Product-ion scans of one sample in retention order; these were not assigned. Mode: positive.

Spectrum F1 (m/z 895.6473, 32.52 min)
88.937 : 24 | 116.968 : 749 | 134.978 : 41 | 152.989 : 61 |
195.036 : 999 | 216.022 : 11 | 262.253 : 11 | 331.871 : 12 |
384.326 : 64 | 401.351 : 55 | 418.009 : 12 | 591.533 : 18 |
604.537 : 11 | 613.512 : 19

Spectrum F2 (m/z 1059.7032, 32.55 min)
90.977 : 999 | 158.964 : 716 | 226.951 : 236 | 855.750 : 49

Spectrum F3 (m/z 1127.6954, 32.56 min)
75.913 : 11 | 90.977 : 987 | 92.111 : 18 | 158.964 : 999 |
219.848 : 15 | 226.951 : 872 | 360.253 : 16 | 597.174 : 17 |
648.799 : 14 | 855.739 : 202 | 862.414 : 17 | 908.800 : 16

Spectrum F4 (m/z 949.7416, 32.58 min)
81.070 : 30 | 88.076 : 43 | 90.092 : 49 | 90.977 : 26 |
95.086 : 41 | 100.113 : 13 | 109.102 : 32 | 200.952 : 12 |
265.252 : 14 | 577.517 : 117 | 599.502 : 140 | 603.537 : 49 |
625.512 : 51 | 881.756 : 999

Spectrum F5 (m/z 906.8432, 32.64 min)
83.086 : 27 | 90.977 : 142 | 95.086 : 31 | 100.112 : 100 |
158.964 : 275 | 226.951 : 999 | 294.939 : 49 | 307.310 : 31 |
308.294 : 76 | 325.323 : 27 | 362.927 : 235 | 430.915 : 95 |
580.533 : 27 | 606.543 : 54

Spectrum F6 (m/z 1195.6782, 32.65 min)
90.977 : 933 | 112.025 : 17 | 158.964 : 999 | 226.951 : 910 |
255.253 : 19 | 783.092 : 24 | 841.527 : 21

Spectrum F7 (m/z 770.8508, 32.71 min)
90.977 : 253 | 95.086 : 40 | 109.102 : 42 | 135.117 : 46 |
147.117 : 71 | 149.133 : 27 | 158.964 : 374 | 161.132 : 74 |
175.148 : 45 | 226.951 : 999 | 243.210 : 32 | 294.936 : 58 |
362.926 : 125 | 369.351 : 218

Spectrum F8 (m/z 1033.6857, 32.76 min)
90.977 : 999 | 158.964 : 645 | 200.952 : 12 | 226.951 : 197 |
829.716 : 28

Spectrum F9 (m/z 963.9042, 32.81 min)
83.086 : 19 | 100.112 : 353 | 117.139 : 40 | 364.357 : 216 |
381.384 : 999 | 645.629 : 640 | 662.534 : 13 | 663.543 : 16 |
895.769 : 19

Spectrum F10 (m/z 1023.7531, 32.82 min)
80.949 : 356 | 83.086 : 16 | 90.977 : 126 | 95.086 : 22 |
108.110 : 15 | 110.017 : 17 | 216.924 : 141 | 217.018 : 999 |
349.208 : 16 | 457.826 : 19 | 551.505 : 138 | 573.486 : 197 |
776.682 : 16 | 829.725 : 688

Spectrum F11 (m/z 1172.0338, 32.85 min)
83.086 : 15 | 85.102 : 14 | 90.977 : 89 | 92.105 : 23 |
95.086 : 12 | 109.102 : 16 | 137.133 : 12 | 158.964 : 94 |
226.951 : 62 | 239.237 : 14 | 365.302 : 196 | 551.504 : 189 |
573.484 : 251 | 829.725 : 999

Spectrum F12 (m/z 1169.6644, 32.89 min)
77.885 : 22 | 90.977 : 913 | 91.861 : 20 | 158.964 : 999 |
200.952 : 21 | 226.951 : 853 | 226.973 : 44 | 363.290 : 26 |
374.993 : 24 | 467.399 : 26 | 480.224 : 23 | 493.872 : 23 |
655.338 : 25 | 731.696 : 23

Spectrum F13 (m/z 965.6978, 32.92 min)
100.112 : 156 | 200.953 : 66 | 364.357 : 77 | 365.362 : 68 |
381.384 : 199 | 382.387 : 199 | 384.324 : 230 | 401.351 : 96 |
551.502 : 228 | 573.485 : 283 | 645.625 : 90 | 646.630 : 200 |
647.637 : 182 | 829.724 : 999

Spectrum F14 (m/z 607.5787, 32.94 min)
81.071 : 13 | 95.086 : 12 | 149.133 : 25 | 247.240 : 37 |
265.252 : 44 | 307.310 : 287 | 308.294 : 999 | 309.327 : 21 |
310.310 : 110 | 323.305 : 38 | 324.290 : 76 | 325.321 : 270 |
327.336 : 26 | 589.567 : 57

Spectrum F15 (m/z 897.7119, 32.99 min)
83.086 : 25 | 85.102 : 29 | 88.076 : 44 | 90.092 : 37 |
90.977 : 27 | 95.086 : 51 | 97.102 : 11 | 109.101 : 32 |
116.968 : 26 | 195.035 : 23 | 239.237 : 28 | 551.502 : 196 |
573.485 : 223 | 829.725 : 999

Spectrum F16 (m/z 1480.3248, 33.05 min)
81.070 : 13 | 85.102 : 24 | 95.086 : 26 | 109.101 : 13 |
184.073 : 14 | 239.237 : 15 | 264.040 : 12 | 551.503 : 167 |
573.485 : 186 | 829.724 : 999

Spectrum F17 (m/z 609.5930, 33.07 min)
200.952 : 26 | 307.310 : 271 | 308.294 : 999 | 309.326 : 293 |
310.310 : 953 | 325.321 : 306 | 327.337 : 256 | 573.571 : 14 |
591.582 : 99

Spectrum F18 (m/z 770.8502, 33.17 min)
90.977 : 225 | 158.964 : 336 | 161.132 : 11 | 226.951 : 999 |
294.938 : 52 | 362.926 : 117 | 369.350 : 41 | 430.912 : 15

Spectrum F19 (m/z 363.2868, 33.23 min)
89.060 : 15 | 90.954 : 15 | 90.977 : 999 | 158.964 : 433 |
226.951 : 42 | 321.241 : 21 | 363.287 : 251

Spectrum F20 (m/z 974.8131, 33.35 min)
88.076 : 902 | 90.977 : 91 | 158.964 : 210 | 226.951 : 999 |
294.938 : 34 | 313.983 : 14 | 335.735 : 15 | 362.925 : 313 |
430.913 : 159 | 445.081 : 18 | 483.583 : 17 | 498.901 : 16 |
548.883 : 17 | 922.552 : 18

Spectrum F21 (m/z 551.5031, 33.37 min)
81.071 : 624 | 83.086 : 421 | 85.102 : 583 | 90.003 : 37 |
95.086 : 862 | 97.102 : 321 | 109.102 : 523 | 123.117 : 217 |
239.236 : 326 | 300.173 : 55 | 470.560 : 46 | 551.502 : 999

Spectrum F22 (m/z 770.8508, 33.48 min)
90.977 : 217 | 158.964 : 336 | 226.951 : 999 | 294.939 : 32 |
362.927 : 100

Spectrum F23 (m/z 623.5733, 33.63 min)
265.252 : 18 | 305.296 : 74 | 306.279 : 173 | 307.310 : 346 |
308.294 : 999 | 323.306 : 450 | 323.341 : 19 | 324.290 : 820 |
324.324 : 31 | 325.321 : 327 | 341.316 : 220 | 341.353 : 23 |
587.550 : 71 | 605.560 : 162

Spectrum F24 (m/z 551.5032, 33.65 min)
81.070 : 414 | 83.086 : 475 | 85.102 : 804 | 95.086 : 905 |
97.102 : 267 | 109.102 : 428 | 123.117 : 239 | 133.065 : 38 |
137.133 : 53 | 239.236 : 316 | 252.284 : 32 | 477.774 : 38 |
481.794 : 39 | 551.502 : 999

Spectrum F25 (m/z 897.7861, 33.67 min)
116.968 : 116 | 195.036 : 138 | 200.952 : 39 | 216.923 : 34 |
226.952 : 124 | 434.437 : 30 | 577.526 : 36 | 599.494 : 44 |
615.533 : 41 | 619.559 : 31 | 627.525 : 31 | 641.547 : 40 |
659.348 : 29 | 897.785 : 999

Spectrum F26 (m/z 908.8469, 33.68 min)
81.071 : 20 | 85.101 : 14 | 95.086 : 19 | 226.953 : 33 |
307.311 : 391 | 308.292 : 999 | 309.298 : 599 | 325.321 : 486 |
326.324 : 301 | 543.442 : 13 | 572.554 : 14 | 589.567 : 169 |
590.570 : 351 | 606.553 : 14

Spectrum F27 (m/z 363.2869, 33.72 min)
90.955 : 14 | 90.977 : 999 | 158.964 : 445 | 226.951 : 41 |
363.286 : 245

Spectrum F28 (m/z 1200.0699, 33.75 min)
90.977 : 20 | 95.086 : 33 | 109.101 : 15 | 158.964 : 28 |
226.951 : 21 | 241.015 : 16 | 365.302 : 175 | 551.503 : 76 |
573.487 : 57 | 579.534 : 93 | 601.517 : 121 | 687.128 : 16 |
735.185 : 16 | 857.756 : 999

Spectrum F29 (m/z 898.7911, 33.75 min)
76.891 : 32 | 90.978 : 29 | 92.106 : 41 | 94.015 : 34 |
135.116 : 37 | 158.964 : 55 | 168.896 : 31 | 218.919 : 150 |
226.951 : 257 | 354.896 : 58 | 594.560 : 61 | 600.497 : 58 |
642.553 : 51 | 898.788 : 999

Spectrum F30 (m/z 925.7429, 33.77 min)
81.070 : 30 | 83.086 : 30 | 85.102 : 21 | 88.076 : 42 |
90.092 : 34 | 90.977 : 37 | 92.111 : 15 | 95.086 : 47 |
109.101 : 12 | 551.503 : 65 | 573.483 : 103 | 579.534 : 112 |
601.516 : 136 | 857.756 : 999

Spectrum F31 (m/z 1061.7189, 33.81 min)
90.977 : 999 | 158.964 : 586 | 226.952 : 190 | 474.343 : 17 |
745.500 : 16

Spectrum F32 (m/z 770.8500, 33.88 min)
90.977 : 213 | 92.104 : 12 | 158.964 : 328 | 226.951 : 999 |
294.939 : 36 | 362.925 : 82 | 430.915 : 26

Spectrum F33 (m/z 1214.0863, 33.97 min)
100.112 : 39 | 202.014 : 37 | 226.951 : 53 | 260.123 : 43 |
379.316 : 183 | 579.535 : 155 | 601.518 : 93 | 849.240 : 46 |
857.756 : 999 | 1214.070 : 152

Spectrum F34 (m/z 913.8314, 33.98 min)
78.884 : 15 | 89.119 : 18 | 147.118 : 20 | 148.142 : 16 |
194.944 : 20 | 226.952 : 68 | 303.231 : 23 | 344.905 : 20 |
517.700 : 26 | 613.564 : 310 | 629.559 : 466 | 855.940 : 22 |
913.828 : 999

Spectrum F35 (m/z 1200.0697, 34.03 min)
81.071 : 13 | 83.086 : 14 | 85.102 : 17 | 95.086 : 14 |
97.102 : 11 | 109.101 : 37 | 226.950 : 18 | 365.302 : 190 |
551.505 : 75 | 573.486 : 68 | 579.533 : 93 | 601.515 : 111 |
857.756 : 999 | 872.237 : 12

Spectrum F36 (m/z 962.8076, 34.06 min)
88.076 : 62 | 92.104 : 24 | 109.102 : 13 | 114.000 : 11 |
323.257 : 14 | 370.233 : 13 | 387.431 : 13 | 433.481 : 13 |
453.425 : 17 | 661.536 : 134 | 662.539 : 271 | 962.808 : 999

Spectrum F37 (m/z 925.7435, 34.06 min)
85.102 : 31 | 88.076 : 26 | 90.092 : 20 | 90.977 : 35 |
95.086 : 23 | 109.101 : 20 | 188.811 : 17 | 226.952 : 19 |
258.161 : 19 | 551.506 : 72 | 573.483 : 73 | 579.534 : 92 |
601.517 : 158 | 857.756 : 999

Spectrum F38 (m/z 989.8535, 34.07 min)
81.070 : 13 | 120.986 : 14 | 170.800 : 14 | 226.951 : 18 |
301.973 : 14 | 309.137 : 14 | 674.573 : 16 | 689.596 : 309 |
705.589 : 354 | 707.596 : 31 | 989.857 : 999

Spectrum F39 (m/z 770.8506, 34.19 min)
90.977 : 213 | 158.964 : 369 | 226.951 : 999 | 294.939 : 40 |
362.926 : 118 | 430.913 : 35

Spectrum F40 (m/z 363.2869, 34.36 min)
90.953 : 13 | 90.977 : 999 | 158.964 : 427 | 226.951 : 39 |
321.239 : 25 | 363.287 : 329

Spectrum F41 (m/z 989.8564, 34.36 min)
82.049 : 14 | 83.086 : 16 | 90.977 : 17 | 92.105 : 18 |
100.113 : 52 | 202.883 : 15 | 361.736 : 19 | 621.862 : 15 |
689.479 : 29 | 689.594 : 355 | 705.591 : 374 | 784.600 : 18 |
847.032 : 18 | 989.858 : 999

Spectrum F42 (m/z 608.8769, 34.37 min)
89.060 : 39 | 90.977 : 13 | 133.086 : 29 | 200.952 : 452 |
307.311 : 281 | 308.294 : 999 | 309.297 : 170 | 309.327 : 225 |
310.310 : 835 | 325.322 : 296 | 326.325 : 57 | 327.337 : 261 |
336.927 : 38 | 591.579 : 99

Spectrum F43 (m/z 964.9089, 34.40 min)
95.086 : 45 | 100.112 : 594 | 109.101 : 45 | 158.964 : 51 |
216.923 : 194 | 226.951 : 351 | 352.896 : 97 | 364.357 : 243 |
365.359 : 159 | 381.384 : 999 | 382.387 : 688 | 645.627 : 392 |
646.632 : 913 | 682.587 : 44

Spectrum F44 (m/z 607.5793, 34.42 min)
81.070 : 27 | 95.086 : 30 | 217.018 : 16 | 247.242 : 34 |
265.251 : 32 | 307.310 : 303 | 308.294 : 999 | 309.327 : 32 |
310.311 : 111 | 323.306 : 46 | 324.290 : 68 | 325.321 : 304 |
341.315 : 15 | 589.568 : 60

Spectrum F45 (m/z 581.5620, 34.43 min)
211.147 : 12 | 281.295 : 280 | 282.279 : 976 | 299.305 : 251 |
307.310 : 276 | 308.294 : 999 | 325.321 : 265 | 563.550 : 107

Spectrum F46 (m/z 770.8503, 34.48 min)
90.977 : 232 | 158.964 : 358 | 226.951 : 999 | 294.939 : 43 |
362.926 : 129 | 430.911 : 26

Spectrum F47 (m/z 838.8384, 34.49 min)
90.977 : 158 | 158.964 : 236 | 226.951 : 999 | 294.938 : 46 |
362.926 : 191 | 430.911 : 76

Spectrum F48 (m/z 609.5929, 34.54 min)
200.952 : 29 | 307.311 : 278 | 308.294 : 963 | 309.326 : 295 |
310.310 : 999 | 325.321 : 296 | 327.337 : 311 | 591.581 : 105

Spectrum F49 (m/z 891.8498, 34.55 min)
226.952 : 20 | 307.310 : 358 | 308.295 : 999 | 309.326 : 140 |
310.310 : 326 | 325.321 : 359 | 327.336 : 84 | 328.681 : 17 |
542.839 : 21 | 589.565 : 112 | 591.580 : 94 | 756.511 : 18 |
763.314 : 19 | 828.954 : 25

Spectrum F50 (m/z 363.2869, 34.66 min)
89.060 : 13 | 90.952 : 12 | 90.977 : 999 | 90.999 : 10 |
149.023 : 11 | 158.964 : 426 | 226.951 : 44 | 321.241 : 26 |
363.287 : 350

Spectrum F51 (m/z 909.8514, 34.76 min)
90.977 : 79 | 226.952 : 89 | 307.312 : 393 | 308.295 : 717 |
309.297 : 999 | 310.301 : 364 | 325.321 : 445 | 326.324 : 380 |
327.328 : 63 | 589.567 : 64 | 590.567 : 333 | 591.573 : 268 |
607.557 : 62 | 903.837 : 63

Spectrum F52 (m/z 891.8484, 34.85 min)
75.995 : 12 | 226.951 : 24 | 307.311 : 405 | 308.294 : 999 |
309.326 : 92 | 310.310 : 320 | 325.321 : 368 | 327.336 : 88 |
571.544 : 22 | 589.563 : 159 | 591.583 : 84

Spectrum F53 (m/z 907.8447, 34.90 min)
95.086 : 19 | 158.964 : 18 | 226.951 : 42 | 307.310 : 414 |
308.294 : 999 | 325.321 : 396 | 571.557 : 18 | 589.566 : 294 |
606.553 : 18 | 608.567 : 21 | 634.587 : 16

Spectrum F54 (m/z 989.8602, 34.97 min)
90.977 : 16 | 92.105 : 35 | 106.944 : 18 | 226.953 : 28 |
380.460 : 18 | 663.125 : 20 | 689.594 : 443 | 705.590 : 493 |
751.095 : 21 | 892.566 : 20 | 989.861 : 999

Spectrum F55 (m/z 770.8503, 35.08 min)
90.977 : 261 | 158.964 : 364 | 226.951 : 999 | 294.938 : 41 |
362.926 : 116 | 430.912 : 14

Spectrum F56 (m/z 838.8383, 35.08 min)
85.102 : 27 | 90.977 : 141 | 158.964 : 234 | 226.951 : 999 |
294.938 : 70 | 362.926 : 206 | 430.915 : 68 | 565.554 : 11

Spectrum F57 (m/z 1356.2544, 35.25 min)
95.086 : 33 | 105.071 : 35 | 135.117 : 50 | 147.116 : 61 |
149.132 : 56 | 161.132 : 120 | 179.798 : 36 | 321.276 : 860 |
322.279 : 167 | 369.351 : 194 | 689.620 : 999 | 690.623 : 999 |
946.347 : 34 | 1318.813 : 43

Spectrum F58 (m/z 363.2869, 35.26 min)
90.977 : 999 | 91.002 : 13 | 158.964 : 455 | 226.952 : 41 |
321.239 : 20 | 363.287 : 318

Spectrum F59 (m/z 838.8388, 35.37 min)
90.977 : 165 | 158.964 : 263 | 226.951 : 999 | 294.937 : 54 |
362.926 : 206 | 430.913 : 87

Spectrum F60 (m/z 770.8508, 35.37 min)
90.977 : 223 | 158.964 : 334 | 226.951 : 999 | 294.938 : 30 |
362.926 : 129 | 430.913 : 37

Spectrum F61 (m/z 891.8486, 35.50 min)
158.964 : 16 | 226.951 : 28 | 307.311 : 375 | 308.295 : 999 |
309.325 : 130 | 310.310 : 307 | 325.321 : 385 | 327.336 : 101 |
541.235 : 15 | 589.567 : 161 | 591.581 : 70 | 690.061 : 16 |
824.736 : 18 | 859.251 : 17

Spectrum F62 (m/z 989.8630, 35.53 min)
92.106 : 38 | 128.011 : 18 | 226.952 : 38 | 235.966 : 20 |
394.381 : 19 | 622.506 : 23 | 689.595 : 401 | 705.591 : 389 |
950.376 : 22 | 989.860 : 999

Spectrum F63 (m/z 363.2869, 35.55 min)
90.953 : 13 | 90.977 : 999 | 149.023 : 12 | 158.964 : 466 |
226.951 : 49 | 321.241 : 24 | 363.286 : 357

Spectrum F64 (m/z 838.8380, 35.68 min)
90.977 : 154 | 158.964 : 248 | 226.951 : 999 | 294.938 : 57 |
362.884 : 10 | 362.926 : 190 | 430.913 : 70

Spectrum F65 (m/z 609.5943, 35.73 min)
200.952 : 28 | 307.311 : 296 | 308.294 : 996 | 309.326 : 275 |
310.310 : 999 | 325.321 : 281 | 327.337 : 277 | 573.573 : 19 |
591.582 : 102

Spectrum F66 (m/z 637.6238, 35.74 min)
90.977 : 191 | 100.112 : 614 | 158.964 : 151 | 226.951 : 172 |
307.311 : 233 | 308.294 : 784 | 325.322 : 251 | 336.324 : 147 |
337.358 : 275 | 338.341 : 999 | 355.368 : 804 | 364.356 : 151 |
381.383 : 703 | 619.613 : 570

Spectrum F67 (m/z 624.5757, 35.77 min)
80.949 : 225 | 90.977 : 499 | 158.964 : 513 | 216.923 : 849 |
226.951 : 946 | 307.310 : 402 | 308.292 : 999 | 309.298 : 804 |
323.304 : 301 | 324.290 : 302 | 325.292 : 658 | 326.325 : 218 |
341.316 : 211 | 606.564 : 290

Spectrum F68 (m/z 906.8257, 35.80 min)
90.977 : 194 | 158.964 : 265 | 226.951 : 999 | 294.939 : 20 |
299.062 : 13 | 307.313 : 16 | 308.294 : 23 | 359.026 : 12 |
362.926 : 251 | 400.675 : 11 | 430.915 : 82

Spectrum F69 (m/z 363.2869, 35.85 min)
89.060 : 11 | 90.977 : 999 | 90.999 : 11 | 158.964 : 458 |
226.951 : 43 | 321.239 : 20 | 363.287 : 325

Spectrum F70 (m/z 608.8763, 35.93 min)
89.060 : 24 | 200.952 : 323 | 307.311 : 298 | 308.294 : 999 |
309.297 : 131 | 309.327 : 238 | 310.310 : 870 | 325.322 : 287 |
326.326 : 49 | 327.337 : 260 | 336.925 : 23 | 590.572 : 12 |
591.581 : 85

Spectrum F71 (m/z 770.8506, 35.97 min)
90.977 : 223 | 158.964 : 321 | 226.951 : 999 | 294.939 : 50 |
362.925 : 112 | 430.914 : 23

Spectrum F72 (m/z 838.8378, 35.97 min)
90.977 : 167 | 158.964 : 286 | 226.951 : 999 | 294.938 : 59 |
362.926 : 201 | 430.913 : 77

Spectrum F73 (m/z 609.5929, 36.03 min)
200.952 : 26 | 307.311 : 296 | 308.294 : 964 | 309.326 : 294 |
310.310 : 999 | 325.321 : 279 | 327.337 : 303 | 573.573 : 18 |
591.582 : 101

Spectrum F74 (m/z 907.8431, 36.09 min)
158.964 : 16 | 226.951 : 42 | 227.954 : 16 | 307.311 : 412 |
308.295 : 999 | 325.321 : 431 | 571.555 : 14 | 589.566 : 310

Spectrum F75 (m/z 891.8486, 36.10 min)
90.977 : 23 | 92.105 : 37 | 226.950 : 30 | 307.280 : 21 |
307.311 : 364 | 308.295 : 999 | 309.325 : 101 | 310.309 : 299 |
325.321 : 350 | 327.337 : 125 | 589.565 : 170 | 591.580 : 86 |
847.262 : 20 | 887.702 : 21

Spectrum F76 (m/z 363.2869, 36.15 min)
90.955 : 12 | 90.977 : 999 | 158.964 : 432 | 226.951 : 40 |
321.241 : 27 | 363.286 : 319

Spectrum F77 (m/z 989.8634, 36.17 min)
92.104 : 37 | 146.132 : 18 | 268.268 : 20 | 270.867 : 21 |
285.353 : 21 | 340.204 : 25 | 346.172 : 19 | 351.354 : 22 |
471.266 : 21 | 662.431 : 22 | 689.594 : 419 | 705.590 : 486 |
730.349 : 21 | 989.859 : 999

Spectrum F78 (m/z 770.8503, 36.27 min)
88.076 : 11 | 90.977 : 234 | 158.964 : 331 | 226.951 : 999 |
294.939 : 41 | 362.926 : 112 | 430.914 : 14

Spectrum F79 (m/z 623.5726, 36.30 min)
97.102 : 16 | 305.295 : 55 | 306.279 : 149 | 307.310 : 334 |
308.294 : 999 | 323.305 : 465 | 323.339 : 16 | 324.290 : 713 |
324.325 : 46 | 325.321 : 305 | 341.316 : 228 | 341.353 : 18 |
587.549 : 79 | 605.563 : 156

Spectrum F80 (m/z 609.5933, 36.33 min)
200.953 : 16 | 307.310 : 269 | 308.294 : 968 | 309.326 : 296 |
310.310 : 999 | 325.321 : 276 | 327.336 : 273 | 573.571 : 17 |
591.582 : 112

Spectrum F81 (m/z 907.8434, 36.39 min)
158.964 : 15 | 226.951 : 59 | 307.311 : 402 | 308.295 : 999 |
325.321 : 429 | 571.554 : 17 | 589.567 : 297

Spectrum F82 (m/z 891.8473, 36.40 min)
92.105 : 14 | 152.042 : 16 | 176.176 : 14 | 226.951 : 26 |
307.311 : 386 | 308.295 : 999 | 309.327 : 113 | 310.310 : 425 |
325.321 : 384 | 327.336 : 132 | 405.091 : 18 | 534.047 : 21 |
589.570 : 147 | 591.584 : 113

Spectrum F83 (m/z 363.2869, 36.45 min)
90.977 : 999 | 91.000 : 15 | 149.023 : 12 | 158.964 : 448 |
226.951 : 46 | 321.239 : 24 | 363.287 : 339

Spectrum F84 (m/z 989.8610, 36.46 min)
226.952 : 25 | 235.107 : 17 | 308.297 : 20 | 329.736 : 18 |
359.336 : 17 | 689.596 : 417 | 705.590 : 421 | 989.861 : 999

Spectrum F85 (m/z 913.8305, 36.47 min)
77.016 : 14 | 90.977 : 22 | 158.965 : 22 | 216.923 : 30 |
226.951 : 78 | 271.310 : 16 | 613.564 : 268 | 629.558 : 519 |
913.827 : 999

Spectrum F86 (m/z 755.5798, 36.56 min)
83.930 : 26 | 118.929 : 30 | 301.141 : 151 | 306.027 : 28 |
365.303 : 445 | 413.266 : 999 | 506.998 : 28 | 508.007 : 28 |
560.738 : 31 | 726.910 : 30 | 727.049 : 32

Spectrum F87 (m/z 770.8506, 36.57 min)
90.977 : 203 | 158.964 : 320 | 226.951 : 999 | 294.940 : 33 |
362.925 : 113 | 430.912 : 35

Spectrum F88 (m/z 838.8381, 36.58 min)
90.977 : 160 | 158.964 : 249 | 226.951 : 999 | 294.938 : 62 |
362.926 : 224 | 430.913 : 62

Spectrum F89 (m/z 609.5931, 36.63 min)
200.952 : 22 | 307.310 : 286 | 308.294 : 955 | 309.299 : 12 |
309.326 : 284 | 310.310 : 999 | 325.321 : 284 | 327.337 : 263 |
573.573 : 11 | 591.582 : 95

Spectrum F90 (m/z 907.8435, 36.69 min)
90.977 : 14 | 158.964 : 19 | 226.951 : 59 | 227.955 : 14 |
307.311 : 424 | 308.295 : 999 | 325.321 : 426 | 589.567 : 320

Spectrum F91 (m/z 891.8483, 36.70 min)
85.921 : 13 | 90.978 : 19 | 261.720 : 16 | 307.311 : 335 |
308.295 : 999 | 309.325 : 90 | 310.310 : 316 | 325.321 : 378 |
327.338 : 125 | 475.220 : 14 | 589.564 : 155 | 591.578 : 116 |
716.763 : 16

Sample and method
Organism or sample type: Homo sapiens
MS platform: Exactive (Thermo Scientific)
Preparation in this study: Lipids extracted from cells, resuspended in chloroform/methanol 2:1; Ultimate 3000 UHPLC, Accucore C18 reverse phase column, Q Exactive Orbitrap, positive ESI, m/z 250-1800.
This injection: extract: chloroform/methanol; treatment: palmitate; material: hepatoma cells; strain: HepG2
Dataset: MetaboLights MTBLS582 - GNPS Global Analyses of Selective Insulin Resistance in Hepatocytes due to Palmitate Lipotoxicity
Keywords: Homo sapiens
MassIVE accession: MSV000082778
